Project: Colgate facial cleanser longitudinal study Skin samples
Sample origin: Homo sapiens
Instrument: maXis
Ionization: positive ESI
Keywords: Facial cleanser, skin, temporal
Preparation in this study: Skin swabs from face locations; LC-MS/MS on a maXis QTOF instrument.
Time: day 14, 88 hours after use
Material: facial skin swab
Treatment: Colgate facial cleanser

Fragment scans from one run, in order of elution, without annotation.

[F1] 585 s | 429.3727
124.086	22
161.062	22
165.089	65
166.097	19
191.113	27
299.255	25
317.156	32
355.314	18
427.308	34
429.378	100

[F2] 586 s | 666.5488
227.207	11
265.163	10
269.244	27
278.211	11
285.279	11
447.095	14
495.275	10
589.420	12
663.435	16
666.547	100

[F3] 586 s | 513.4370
93.072	29
165.055	23
271.170	100
271.274	25
272.277	27
305.257	56
393.235	20
459.278	21
472.784	23
513.441	85

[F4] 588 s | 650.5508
95.089	6
168.111	5
205.188	7
241.221	6
300.284	5
334.264	5
402.343	7
508.434	5
586.423	5
650.550	100

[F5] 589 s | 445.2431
145.078	54
183.209	38
215.122	37
283.128	42
321.043	48
374.172	39
426.220	37
443.289	40
443.329	100
443.401	73

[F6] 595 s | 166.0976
165.097	49
165.140	30
166.095	100
166.187	10

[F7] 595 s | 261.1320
202.869	15
218.124	22
261.128	100

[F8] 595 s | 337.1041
121.111	10
169.052	17
197.080	9
198.187	15
239.109	13
320.314	8
326.907	14
335.115	7
335.210	10
337.105	100

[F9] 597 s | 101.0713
101.070	100

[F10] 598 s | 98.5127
78.997	9
87.005	100
89.000	26
90.945	16
96.012	45
97.008	59

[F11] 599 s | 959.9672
123.077	4
167.086	4
223.153	4
344.885	3
383.942	3
412.264	3
581.969	3
827.124	4
957.993	3
959.970	100

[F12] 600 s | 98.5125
87.004	100
88.003	24
89.011	21
90.943	10
96.010	9
